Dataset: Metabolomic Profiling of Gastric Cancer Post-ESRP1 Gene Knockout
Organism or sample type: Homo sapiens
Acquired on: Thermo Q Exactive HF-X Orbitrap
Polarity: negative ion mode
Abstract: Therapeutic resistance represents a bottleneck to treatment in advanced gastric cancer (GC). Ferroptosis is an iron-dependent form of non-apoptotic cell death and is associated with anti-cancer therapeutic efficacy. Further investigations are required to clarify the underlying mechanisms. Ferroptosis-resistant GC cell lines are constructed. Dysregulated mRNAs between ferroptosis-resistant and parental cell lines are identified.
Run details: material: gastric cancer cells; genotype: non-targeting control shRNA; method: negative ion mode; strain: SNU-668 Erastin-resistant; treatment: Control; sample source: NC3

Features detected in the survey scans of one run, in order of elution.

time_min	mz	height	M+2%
5.65	246.8665	3.9e6	-
5.65	224.8115	8.7e5	-
5.65	310.8597	4.7e5	-
5.65	135.8938	4.5e5	-
5.65	377.9110	3.8e5	-
5.65	198.8761	3.6e5	-
5.65	232.9107	2.9e5	-
5.65	257.8961	7.2e5	-
5.66	90.9868	8.8e5	-
5.66	358.8495	5.5e5	-
5.66	222.8144	5.3e5	-
5.66	121.9546	3.8e5	-
5.66	139.9234	3.1e5	-
5.67	255.8989	2.6e6	-
5.67	248.8637	8.6e5	-
5.67	251.9251	6.4e5	-
5.67	312.8568	4.7e5	-
5.67	228.8999	4.2e5	-
5.67	130.9826	1.6e6	-
5.67	136.8907	1.0e6	-
5.67	368.8780	9.6e5	-
5.67	247.8671	7.5e5	-
5.67	238.8347	6.8e5	-
5.67	140.8855	3.1e5	-
5.68	236.9318	4.3e5	-
5.68	372.2133	3.3e5	-
5.68	376.9099	9.4e5	-
5.68	366.8810	8.4e5	-
5.68	377.2211	4.2e5	-
5.68	161.9019	3.7e5	-
5.68	322.8855	3.2e5	-
5.68	244.9637	2.9e5	-
5.69	120.9538	2.4e6	-
5.69	386.9388	5.6e5	-
5.69	114.9876	5.0e5	-
5.69	176.9686	4.6e5	-
5.69	261.1373	4.3e5	-
5.69	245.1391	3.6e5	-
5.70	112.9845	3.5e6	-
5.70	112.9220	3.4e6	-
5.70	134.8936	3.1e6	-
5.70	114.9193	8.0e5	-
5.70	395.8973	3.0e5	-
5.70	245.0432	4.4e5	-
5.70	304.8251	2.8e5	-
5.71	187.0968	3.9e6	-
5.71	370.8757	4.0e5	-
5.71	130.0863	1.7e6	-
5.71	137.9440	8.4e5	46
5.71	92.9588	5.9e5	-
5.71	96.9271	4.8e5	-
5.71	140.9238	2.9e5	-
5.72	175.9679	2.8e6	-
5.72	104.9588	7.9e5	-
5.72	113.9228	4.7e5	-
5.72	169.9337	4.3e5	-
5.72	134.8936	3.1e6	-
5.72	151.9466	1.1e6	-
5.72	149.9523	3.9e5	-
5.72	356.8524	3.7e5	-
5.73	374.2210	3.5e6	29
5.73	291.9463	8.3e5	-
5.73	401.2399	7.1e5	-
5.73	514.3233	5.8e5	-
5.73	148.9145	3.1e5	-
5.73	406.1981	6.5e5	-
5.73	160.8328	3.4e5	-
5.74	130.0863	1.6e6	-
5.74	233.8441	6.4e5	-
5.74	138.8891	4.0e5	-
5.74	87.0076	5.8e5	-
5.75	311.9743	3.1e5	-
5.76	315.1746	2.3e6	-
5.76	699.8045	9.5e5	-
5.76	378.9069	7.2e5	-
5.76	388.9364	3.2e5	-
5.76	289.9489	2.9e6	-
5.76	880.8771	1.8e6	-
5.76	266.9245	9.2e5	-
5.76	258.8928	5.6e5	-
5.76	488.3081	5.3e5	-
5.76	173.0298	3.4e5	-
5.76	243.1234	3.0e5	-
5.77	177.9655	4.2e5	-
5.78	882.3793	3.1e5	-
5.78	610.2533	2.3e6	-
5.78	145.0861	9.3e5	-
5.78	621.2434	6.4e5	-
5.78	640.2250	4.1e5	-
5.78	639.2251	3.0e5	-
5.79	487.3048	2.0e6	-
5.79	489.3012	6.7e5	-
5.79	138.8906	3.5e5	-
5.79	590.2617	3.5e5	-
5.80	817.3308	3.2e5	-
5.80	159.9813	3.0e5	-
5.81	214.1443	6.9e5	-
5.81	393.8999	4.4e5	-
5.81	542.2454	4.0e5	-
5.82	190.9277	4.9e5	-
5.83	96.9685	9.5e5	-
5.83	408.2057	7.6e5	-
5.83	138.9494	3.7e5	-
5.83	136.9088	2.8e5	-
5.83	82.9708	3.6e6	-
5.83	236.8376	2.1e6	-
5.83	627.2983	1.5e6	-
5.83	343.2231	8.9e5	-
5.83	397.1131	6.5e5	-
5.83	387.1486	6.4e5	-
5.83	180.8988	6.3e5	-
5.83	164.8734	3.4e5	-
5.83	667.1894	3.2e5	-
5.83	190.1391	3.2e5	-
5.84	526.1641	1.6e6	-
5.84	423.1127	7.7e5	-
5.84	425.1098	6.2e5	-
5.84	294.7961	3.9e5	-
5.84	300.8308	3.6e5	-
5.84	164.7956	3.5e5	-
5.84	197.7573	3.4e5	-
5.85	166.8322	3.0e6	-
5.85	232.8433	2.2e6	-
5.85	255.0694	1.9e6	-
5.85	238.8348	7.5e5	-
5.85	193.9590	5.6e5	-
5.85	262.8604	4.0e5	-
5.85	173.0811	3.4e5	-
5.85	224.8791	2.9e5	-
5.86	234.8404	3.6e6	-
5.86	271.8885	3.3e6	-
5.86	216.9366	2.1e6	-
5.86	259.8625	1.4e6	-
5.86	270.8922	1.1e6	-
5.86	154.9692	9.0e5	-
5.86	94.9300	7.1e5	-
5.86	263.8567	6.8e5	-
5.86	133.8860	6.5e5	-
5.86	390.1949	6.1e5	-
5.86	237.8383	5.1e5	-
5.86	273.1344	4.6e5	-
5.86	302.8279	4.4e5	-
5.86	182.8959	3.2e5	-
5.86	164.9981	3.2e5	-
5.86	135.0059	3.1e5	-
5.87	111.0189	1.7e6	-
5.87	273.8857	1.2e6	17
5.87	226.8087	1.0e6	-
5.87	170.8700	9.9e5	-
5.87	159.1018	5.4e5	-
5.87	253.8277	4.5e5	-
5.87	225.8124	3.3e5	-
5.87	306.9390	3.5e6	32
5.87	141.9178	2.4e6	-
5.87	206.9078	2.0e6	76
5.87	130.0863	1.7e6	-
5.87	201.1125	8.0e5	-
5.87	143.9149	5.6e5	-
5.88	139.9207	3.5e6	-
5.88	222.8145	7.8e5	-
5.88	251.8307	7.0e5	-
5.88	106.9561	3.9e5	-
5.88	196.8790	3.6e5	-
5.88	304.8251	3.6e5	-
5.88	161.9019	3.5e5	-
5.88	313.1112	3.4e5	-
5.88	292.7993	3.1e5	-
5.88	140.9478	2.9e5	-
5.89	296.9101	1.3e6	62
5.89	218.9339	1.0e6	-
5.89	272.8892	8.8e5	-
5.89	163.0009	5.8e5	-
5.89	210.9021	5.3e5	-
5.89	228.8058	4.1e5	-
5.89	286.8814	3.9e5	-
5.89	158.9080	2.0e6	-
5.89	261.8596	1.7e6	-
5.89	224.8115	1.4e6	-
5.89	349.1976	6.2e5	-
5.89	233.9269	5.6e5	-
5.89	228.1600	4.4e5	-
5.89	288.8786	3.9e5	-
5.89	186.9306	3.5e5	-
5.90	171.1018	5.0e5	-
5.90	266.8638	4.7e5	-
5.90	282.7702	4.1e5	-
5.90	164.8755	3.3e5	-
5.90	209.9335	3.2e5	-
5.90	248.8033	3.0e5	-
5.90	229.1440	3.0e5	-
5.91	152.9720	1.2e6	-
5.91	134.8826	1.1e6	-
5.91	249.8336	4.4e5	-
5.91	355.2056	4.3e5	-
5.91	198.8760	3.9e5	-
5.91	89.0390	3.3e5	-
5.91	223.8482	3.2e5	-
5.91	235.9242	3.0e5	-
5.91	367.1579	2.9e5	-
5.92	162.8782	8.5e5	-
5.92	256.8350	7.0e5	-
5.92	154.8678	5.1e5	-
5.92	254.8379	4.5e5	-
5.92	264.8668	4.2e5	-
5.92	243.9557	4.0e5	-
5.92	160.9052	3.9e5	-
5.92	128.8771	3.8e5	-
5.92	181.9733	3.7e5	-
5.92	284.7673	3.2e5	-
5.93	110.9249	2.9e6	-
5.93	269.0853	2.3e6	-
5.93	327.1267	3.2e5	-
5.93	172.8416	1.0e6	-
5.93	209.9580	8.7e5	-
5.93	357.2212	7.8e5	-
5.93	215.1282	5.6e5	-
5.93	197.8606	5.5e5	-
5.93	161.8748	5.3e5	-
5.93	209.9637	4.4e5	-
5.93	369.2276	3.9e5	-
5.93	385.1682	3.6e5	-
5.93	291.1602	3.1e5	-
5.94	194.9557	5.7e5	-
5.94	278.1526	5.4e5	-
5.94	305.0816	4.5e5	-
5.94	258.8322	3.9e5	-
5.94	76.1333	3.6e5	-
5.94	357.1735	2.8e5	-
5.95	707.1776	1.8e6	-
5.95	667.1895	6.4e5	-
5.95	209.0942	6.0e5	-
5.95	641.2098	4.2e5	-
5.95	229.1342	4.0e5	-
5.95	89.0082	3.1e5	-
5.95	227.1283	3.0e5	-
5.96	335.0620	7.0e5	-
5.96	93.0068	6.3e5	-
5.96	371.2433	3.8e5	-
5.96	381.9229	3.5e6	89
5.96	177.0913	3.3e6	-
5.96	121.0284	2.8e6	-
5.96	329.2329	2.3e6	-
5.96	325.0332	2.2e6	55
5.96	369.0420	2.2e6	-
5.96	289.0690	1.8e6	-
5.96	342.0231	1.4e6	45
5.96	385.9167	1.2e6	-
5.96	456.0032	8.3e5	67
5.96	204.7908	7.4e5	-
5.96	207.0656	7.4e5	-
5.96	318.9981	7.3e5	-
5.96	428.9840	6.9e5	-
5.96	382.9917	6.8e5	-
5.96	420.9531	6.3e5	-
5.96	483.0219	6.2e5	-
5.96	144.0445	5.7e5	-
5.96	306.0593	5.6e5	-
5.96	267.0874	5.1e5	-
5.96	162.8298	4.1e5	-
5.96	188.0345	4.0e5	-
5.96	501.1161	4.0e5	-
5.96	422.9500	3.9e5	-
5.96	149.0962	3.7e5	-
5.96	410.9238	3.6e5	-
5.96	314.7933	3.3e5	-
5.97	393.0205	1.1e6	-
5.97	295.0140	7.7e5	-
5.97	134.0364	6.7e5	-
5.97	147.0805	6.2e5	-
5.97	384.9888	5.8e5	-
5.97	336.9988	4.7e5	-
5.97	164.9631	4.0e5	-
5.97	327.2171	3.8e5	-
5.97	297.0113	3.5e5	-
5.97	283.1007	2.2e6	-
5.97	325.1476	9.6e5	-
5.97	162.7986	8.5e5	-
5.97	430.9814	5.7e5	-
5.97	229.1441	4.4e5	-
5.97	346.9539	3.7e5	-
5.98	327.1631	6.5e5	-
5.98	126.8800	5.6e5	-
5.98	415.2629	4.7e5	-
5.98	320.7385	3.0e5	-
5.99	206.7885	1.1e6	-
5.99	431.1701	5.9e5	-
5.99	341.1423	5.2e5	-
5.99	246.8062	5.0e5	-
5.99	163.9556	4.2e5	-
5.99	306.7618	4.0e5	-
5.99	195.7997	3.1e5	-
5.99	212.0029	2.9e5	-
6.00	1019.2983	7.1e5	-
6.00	111.0077	3.4e5	-
6.00	169.9336	2.8e5	-
6.00	108.9009	3.7e6	-
6.00	361.1031	1.5e6	-
6.00	185.0812	8.3e5	-
6.00	193.0862	6.2e5	-
6.00	211.0606	6.0e5	-
6.00	197.7580	5.7e5	-
6.00	420.2496	4.6e5	-
6.00	195.7618	4.0e5	-
6.00	397.0667	3.3e5	-
6.00	325.2014	2.9e5	-
6.01	374.2447	1.1e6	-
6.01	410.2209	9.0e5	-
6.01	173.1175	6.8e5	-
6.01	172.8671	6.4e5	-
6.01	213.9503	5.4e5	-
6.01	363.1000	4.2e5	-
6.01	91.0055	3.5e5	-
6.01	91.0060	3.5e5	-
6.01	182.9393	3.5e5	-
6.01	173.0810	3.2e5	-
6.01	212.9430	3.1e5	-
6.02	339.1630	3.7e6	8
6.02	341.1787	1.8e6	-
6.02	244.1373	1.1e6	-
6.02	182.8958	3.3e5	-
6.03	297.1163	1.9e6	-
6.03	355.1580	1.2e6	-
6.03	160.8780	1.1e6	-
6.03	280.1141	3.7e5	-
6.03	187.1333	3.6e5	-
6.03	333.2068	3.5e5	-
6.03	357.1735	4.3e5	-
6.03	459.2016	4.0e5	-
6.03	243.1596	2.8e5	-
6.04	162.8010	1.0e6	-
6.04	574.0372	8.6e5	109
6.04	136.8620	5.9e5	-
6.04	538.0606	3.8e5	-
6.04	540.0580	3.7e5	-
6.04	304.7648	3.4e5	-
6.04	259.8153	2.9e5	-
6.04	343.2121	2.8e5	-
6.05	161.8416	2.5e6	-
6.05	139.0060	9.9e5	-
6.05	257.8188	7.5e5	-
6.05	236.1050	5.7e5	-
6.05	221.8512	5.0e5	-
6.05	283.1100	4.8e5	-
6.05	162.8304	4.4e5	-
6.05	164.7962	3.3e5	-
6.06	293.1757	9.4e5	-
6.06	136.9088	3.0e5	-
6.06	134.8936	2.5e6	-
6.06	159.8778	9.1e5	-
6.06	160.8018	9.0e5	-
6.06	208.7859	6.4e5	-
6.06	182.8819	3.3e5	-
6.07	457.3100	3.8e6	-
6.07	355.1945	2.1e6	-
6.07	527.2214	1.3e6	-
6.07	485.2371	9.8e5	-
6.07	543.1957	7.1e5	-
6.07	474.2999	6.9e5	-
6.07	585.1801	6.2e5	-
6.07	587.1776	5.9e5	-
6.07	487.2343	4.1e5	-
6.07	248.0797	3.7e5	-
6.07	80.9607	3.4e5	-
6.07	275.1352	3.1e5	-
6.07	645.1363	2.9e5	-
6.08	269.1310	2.9e6	-
6.08	80.9157	2.4e6	-
6.08	311.1319	1.7e6	-
6.08	410.2984	1.1e6	-
6.08	529.2185	9.6e5	-
6.08	446.2752	9.1e5	-
6.08	479.2922	6.6e5	-
6.08	315.2537	6.5e5	-
6.08	371.1891	6.3e5	-
6.08	573.1802	6.2e5	-
6.08	209.9325	4.1e5	-
6.08	160.8347	4.0e5	-
6.08	94.9407	2.9e5	-
6.09	369.1733	1.4e6	-
6.09	210.0073	1.2e6	-
6.09	143.8642	5.4e5	-
6.09	223.8482	4.8e5	-
6.09	194.0815	2.8e5	-
6.10	141.8671	7.8e5	-
6.10	203.9218	3.0e5	-
6.10	197.7551	1.0e6	-
6.10	191.8542	8.3e5	-
6.10	831.5946	7.5e5	-
6.10	185.8649	6.2e5	-
6.10	199.7507	5.3e5	-
6.10	201.9250	3.6e5	-
6.10	214.8794	3.2e5	-
6.10	878.5191	2.8e5	-
6.11	127.8693	4.0e5	-
6.11	518.6056	3.8e5	-
6.11	762.4834	2.9e5	-
6.12	770.5695	6.1e5	-
6.12	173.0811	2.8e5	-
6.13	437.3223	4.4e5	-
6.13	159.8442	4.2e5	-
